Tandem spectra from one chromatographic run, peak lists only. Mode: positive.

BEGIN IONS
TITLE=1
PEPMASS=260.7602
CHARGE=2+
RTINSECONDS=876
112.8957 100
END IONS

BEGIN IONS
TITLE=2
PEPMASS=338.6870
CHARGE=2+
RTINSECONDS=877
112.8957 100
114.8931 97
116.8909 10
END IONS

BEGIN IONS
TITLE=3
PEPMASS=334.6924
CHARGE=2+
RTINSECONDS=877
112.8957 100
END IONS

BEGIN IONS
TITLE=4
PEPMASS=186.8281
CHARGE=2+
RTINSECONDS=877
83.0855 3
88.0215 12
112.8957 100
END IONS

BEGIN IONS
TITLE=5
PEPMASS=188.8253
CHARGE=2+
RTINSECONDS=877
112.8957 96
114.8930 100
147.0634 8
165.0215 3
END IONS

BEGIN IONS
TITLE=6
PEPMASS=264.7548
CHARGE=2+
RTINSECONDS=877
86.0964 12
112.8957 63
114.8930 100
116.8909 15
122.0713 20
144.0478 6
223.9981 5
242.0085 4
END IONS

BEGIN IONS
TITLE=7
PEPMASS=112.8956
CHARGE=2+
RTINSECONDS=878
70.0653 1
90.0002 1
112.8957 100
END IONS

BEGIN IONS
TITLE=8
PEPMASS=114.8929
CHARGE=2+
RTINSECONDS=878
65.3246 1
73.6123 1
77.9793 1
91.6211 1
91.6237 1
94.7468 1
114.8930 100
123.0800 1
END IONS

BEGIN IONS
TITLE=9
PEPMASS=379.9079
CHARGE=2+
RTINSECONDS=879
112.8957 100
114.8929 24
END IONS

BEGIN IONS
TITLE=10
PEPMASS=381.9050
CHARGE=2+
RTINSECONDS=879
112.8957 100
114.8930 61
116.8909 4
END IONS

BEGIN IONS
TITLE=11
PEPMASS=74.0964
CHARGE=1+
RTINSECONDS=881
74.0600 6
74.0964 100
END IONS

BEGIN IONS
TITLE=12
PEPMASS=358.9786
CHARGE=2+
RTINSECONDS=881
55.9900 25
56.9740 4
91.9663 100
93.9634 21
END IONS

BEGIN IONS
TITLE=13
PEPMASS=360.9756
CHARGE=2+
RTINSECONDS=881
55.9900 36
56.9740 5
57.9881 7
91.9663 100
93.9634 50
129.0182 68
157.0132 5
159.0915 9
170.0600 5
185.0807 11
225.0895 8
258.0690 17
END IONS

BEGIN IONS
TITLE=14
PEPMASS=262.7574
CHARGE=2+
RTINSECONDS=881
70.0652 38
86.0964 13
112.8957 100
114.8930 47
116.0706 5
120.0808 6
221.9977 3
END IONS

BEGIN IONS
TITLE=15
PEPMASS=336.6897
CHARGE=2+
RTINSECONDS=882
112.8957 100
114.8930 36
182.0811 5
END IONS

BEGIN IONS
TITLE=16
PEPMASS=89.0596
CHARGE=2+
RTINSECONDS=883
58.0655 3
58.8377 2
59.4499 2
59.8343 2
63.3658 3
70.5928 2
71.0684 6
72.0443 7
72.0807 20
72.9370 7
74.9976 3
87.0040 35
89.0597 100
90.9476 3
96.0092 4
108.9583 4
END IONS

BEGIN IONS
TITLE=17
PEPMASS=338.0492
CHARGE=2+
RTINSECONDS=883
71.0371 13
112.8957 100
114.8930 70
116.8908 5
177.0440 3
179.0405 3
182.0816 6
183.0846 5
END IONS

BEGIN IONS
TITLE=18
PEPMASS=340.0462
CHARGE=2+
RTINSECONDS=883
58.0653 9
63.4942 8
70.6083 8
71.0370 35
72.2770 9
73.0340 17
73.6197 8
89.6560 8
91.0864 8
112.8957 74
114.8929 100
116.8910 11
122.5475 10
138.3979 8
184.5045 9
198.6341 11
204.8206 8
214.2988 10
246.0242 9
271.5213 10
288.6341 9
328.9309 9
END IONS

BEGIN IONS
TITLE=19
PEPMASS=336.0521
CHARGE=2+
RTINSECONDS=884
71.0370 15
72.0807 34
112.8957 100
114.8930 30
120.0808 4
143.1180 12
166.0862 15
END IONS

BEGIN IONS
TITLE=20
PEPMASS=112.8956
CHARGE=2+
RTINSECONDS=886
56.0497 3
58.0654 4
67.0543 3
69.0335 7
70.0652 39
71.0491 4
71.9402 10
72.0807 4
89.9508 1
90.0007 3
91.6227 1
95.0491 3
96.0807 30
112.8957 100
END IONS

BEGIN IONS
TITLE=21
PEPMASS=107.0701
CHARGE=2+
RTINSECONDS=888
58.5446 3
63.0443 12
79.0542 19
83.6105 3
89.0597 100
91.0543 3
113.6676 4
114.0508 3
END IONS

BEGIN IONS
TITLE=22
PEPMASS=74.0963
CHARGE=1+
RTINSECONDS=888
74.0600 4
74.0964 100
END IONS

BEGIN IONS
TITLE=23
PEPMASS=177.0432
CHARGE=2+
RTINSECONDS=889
59.0494 4
94.8991 11
94.9013 3
96.9952 4
116.9720 9
118.9676 8
121.1012 9
131.0857 5
135.9265 55
153.9370 100
159.0472 4
159.0807 4
159.1169 4
171.9479 13
END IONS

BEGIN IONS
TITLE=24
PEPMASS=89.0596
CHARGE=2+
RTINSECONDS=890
57.9431 2
61.5311 2
64.7036 3
66.6785 3
71.0686 5
72.0444 17
72.0808 15
72.9372 14
73.2236 3
74.9977 6
75.4961 3
76.6106 3
77.9987 4
84.0030 4
85.8460 3
87.0040 31
89.0597 100
90.9476 6
91.6225 3
91.9742 3
106.5687 3
108.9583 6
END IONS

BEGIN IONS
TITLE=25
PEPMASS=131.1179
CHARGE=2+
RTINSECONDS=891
56.0498 1
58.0654 1
70.0652 1
84.0682 1
84.0808 1
87.0916 1
88.0757 6
89.9063 1
113.1073 1
129.1022 1
131.1179 100
END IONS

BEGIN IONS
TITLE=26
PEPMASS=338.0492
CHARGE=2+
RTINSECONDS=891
50.5342 31
55.5292 35
59.3911 39
61.6524 37
63.7085 33
64.5083 34
80.5879 40
80.9479 100
81.5447 39
90.7738 39
91.4524 43
94.5013 46
96.9632 41
99.2317 37
112.6600 43
134.9944 47
142.0779 42
185.6568 41
202.0971 43
215.2782 50
225.4779 54
284.7595 52
END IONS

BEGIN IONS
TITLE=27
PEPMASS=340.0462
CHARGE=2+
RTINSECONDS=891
53.9786 20
60.3078 19
61.1779 22
64.5194 19
72.0695 20
73.6425 20
75.0194 21
79.1915 20
80.9478 100
81.2175 21
82.9450 20
84.9353 27
85.8415 20
133.4098 22
137.2654 22
171.2083 28
176.0659 24
208.0993 25
217.0229 22
233.7652 21
241.6792 24
357.2699 24
END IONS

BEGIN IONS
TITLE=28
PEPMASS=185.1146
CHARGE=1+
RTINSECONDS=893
58.9715 1
73.2524 1
169.1120 1
185.1149 100
END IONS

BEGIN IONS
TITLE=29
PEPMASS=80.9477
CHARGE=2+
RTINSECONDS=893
55.5201 1
55.6255 1
55.6687 1
61.6387 1
70.2212 1
71.4111 1
78.2339 1
80.9479 100
83.0543 1
84.2887 1
93.7614 1
94.4336 1
END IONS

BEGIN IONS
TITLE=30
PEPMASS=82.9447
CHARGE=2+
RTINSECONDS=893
55.0546 1
58.6028 1
59.1210 1
62.7837 1
73.7119 1
82.9449 100
87.3440 1
88.5368 1
89.6849 1
91.5108 1
92.2019 1
104.0767 1
104.7375 1
END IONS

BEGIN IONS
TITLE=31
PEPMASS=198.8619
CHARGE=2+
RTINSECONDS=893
80.9479 100
82.9449 51
END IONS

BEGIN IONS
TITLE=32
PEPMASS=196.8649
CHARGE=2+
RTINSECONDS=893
80.9478 100
END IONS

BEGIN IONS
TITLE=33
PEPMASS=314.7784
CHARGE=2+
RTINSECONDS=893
80.9478 100
82.9449 25
138.9065 5
140.9035 3
END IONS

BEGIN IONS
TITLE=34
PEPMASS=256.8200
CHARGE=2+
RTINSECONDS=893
80.9478 100
82.9449 34
END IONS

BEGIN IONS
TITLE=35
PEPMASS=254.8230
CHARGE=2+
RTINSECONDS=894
80.9478 100
138.9065 3
END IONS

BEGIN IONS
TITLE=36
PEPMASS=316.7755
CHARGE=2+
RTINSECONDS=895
80.9478 100
82.9448 68
138.9065 3
140.9035 6
END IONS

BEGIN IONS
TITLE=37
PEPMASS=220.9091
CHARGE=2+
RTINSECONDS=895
80.9478 100
104.9923 5
END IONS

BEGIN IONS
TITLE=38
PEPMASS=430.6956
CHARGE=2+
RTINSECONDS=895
80.9478 100
82.9448 17
138.9065 12
140.9035 5
196.8651 8
198.8621 6
END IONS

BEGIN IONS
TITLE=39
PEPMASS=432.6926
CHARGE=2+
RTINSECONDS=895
80.9478 100
82.9448 41
138.9064 10
140.9034 10
196.8650 5
198.8621 10
END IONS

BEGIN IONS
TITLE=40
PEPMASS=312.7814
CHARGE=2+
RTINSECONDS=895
80.9478 100
138.9065 6
END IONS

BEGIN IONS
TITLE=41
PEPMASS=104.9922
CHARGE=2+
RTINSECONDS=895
57.1413 79
60.3624 80
78.7491 83
104.9925 100
107.8038 87
120.2908 100
END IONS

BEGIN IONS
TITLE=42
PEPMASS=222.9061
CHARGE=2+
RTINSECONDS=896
80.9479 98
82.9449 100
104.9923 10
END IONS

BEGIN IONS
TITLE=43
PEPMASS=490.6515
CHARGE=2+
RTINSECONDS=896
80.9478 100
82.9448 34
138.9064 17
140.9035 15
196.8651 12
198.8621 18
200.8591 4
256.8204 4
END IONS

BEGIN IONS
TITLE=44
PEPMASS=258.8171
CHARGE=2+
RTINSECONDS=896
80.9478 97
82.9449 100
140.9035 5
END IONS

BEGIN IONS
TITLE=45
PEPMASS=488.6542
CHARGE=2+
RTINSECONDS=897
80.9478 100
82.9448 15
138.9064 22
140.9034 7
196.8650 19
198.8620 11
END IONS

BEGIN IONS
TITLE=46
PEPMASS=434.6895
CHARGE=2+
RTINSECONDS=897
80.9478 100
82.9448 79
138.9065 8
140.9035 16
142.9006 4
198.8621 12
200.8591 8
END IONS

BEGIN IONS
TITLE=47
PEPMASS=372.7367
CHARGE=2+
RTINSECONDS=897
80.9478 100
82.9448 20
138.9064 13
140.9035 7
196.8651 4
198.8621 4
END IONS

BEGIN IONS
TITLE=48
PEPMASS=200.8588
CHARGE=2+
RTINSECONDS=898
80.9479 50
82.9449 100
END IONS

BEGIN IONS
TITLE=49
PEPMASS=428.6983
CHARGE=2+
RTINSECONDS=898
80.9478 100
138.9064 15
196.8651 14
END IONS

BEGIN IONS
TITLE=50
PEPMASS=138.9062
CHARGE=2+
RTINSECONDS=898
80.9478 100
END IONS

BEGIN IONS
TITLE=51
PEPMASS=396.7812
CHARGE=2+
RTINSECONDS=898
80.9478 100
82.9448 26
104.9923 6
138.9064 8
140.9035 5
198.8620 3
END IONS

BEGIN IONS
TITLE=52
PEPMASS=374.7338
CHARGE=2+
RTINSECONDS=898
80.9478 100
82.9449 53
138.9065 10
140.9035 14
198.8622 6
END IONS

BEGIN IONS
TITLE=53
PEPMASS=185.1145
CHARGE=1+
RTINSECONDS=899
89.0127 1
118.0035 1
159.8844 1
185.1148 100
END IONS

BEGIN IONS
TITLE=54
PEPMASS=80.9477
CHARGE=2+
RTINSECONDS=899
52.6111 1
54.8169 1
56.4978 1
58.4855 1
64.4832 1
69.2244 1
70.0866 1
74.7904 1
74.9998 1
78.9951 1
80.9478 100
86.0544 1
86.3502 1
93.1550 1
END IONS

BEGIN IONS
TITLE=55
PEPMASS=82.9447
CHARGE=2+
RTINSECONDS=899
50.3469 1
72.2431 1
73.9283 1
78.3114 1
82.9449 100
95.1025 1
102.5956 1
102.9464 1
103.5294 1
END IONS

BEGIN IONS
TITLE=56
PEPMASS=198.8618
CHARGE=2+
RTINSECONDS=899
80.9478 100
82.9448 53
END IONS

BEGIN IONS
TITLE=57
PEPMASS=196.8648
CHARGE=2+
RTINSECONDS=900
80.9478 100
END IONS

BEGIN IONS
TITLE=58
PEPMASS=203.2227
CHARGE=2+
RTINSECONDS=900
58.0654 8
72.0808 5
82.9449 8
84.0808 10
112.1121 98
129.1386 100
203.2230 5
END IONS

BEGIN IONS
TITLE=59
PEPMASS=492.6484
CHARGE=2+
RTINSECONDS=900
80.9478 100
82.9448 60
138.9065 14
140.9035 23
142.9006 4
196.8651 8
198.8621 22
200.8591 10
256.8204 4
258.8174 3
END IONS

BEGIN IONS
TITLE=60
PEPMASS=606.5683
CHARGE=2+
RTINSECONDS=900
80.9478 100
82.9448 26
138.9064 22
140.9034 13
196.8650 29
198.8620 30
200.8591 4
254.8232 12
256.8203 20
258.8174 5
END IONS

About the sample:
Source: Mus musculus
Acquired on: Thermo Exactive Plus Orbitrap
Treatment: cystine starvation plus LPS
Method: HILIC, positive mode
Time: 9 h
Genotype: wild type
Material: bone marrow-derived macrophages
Sample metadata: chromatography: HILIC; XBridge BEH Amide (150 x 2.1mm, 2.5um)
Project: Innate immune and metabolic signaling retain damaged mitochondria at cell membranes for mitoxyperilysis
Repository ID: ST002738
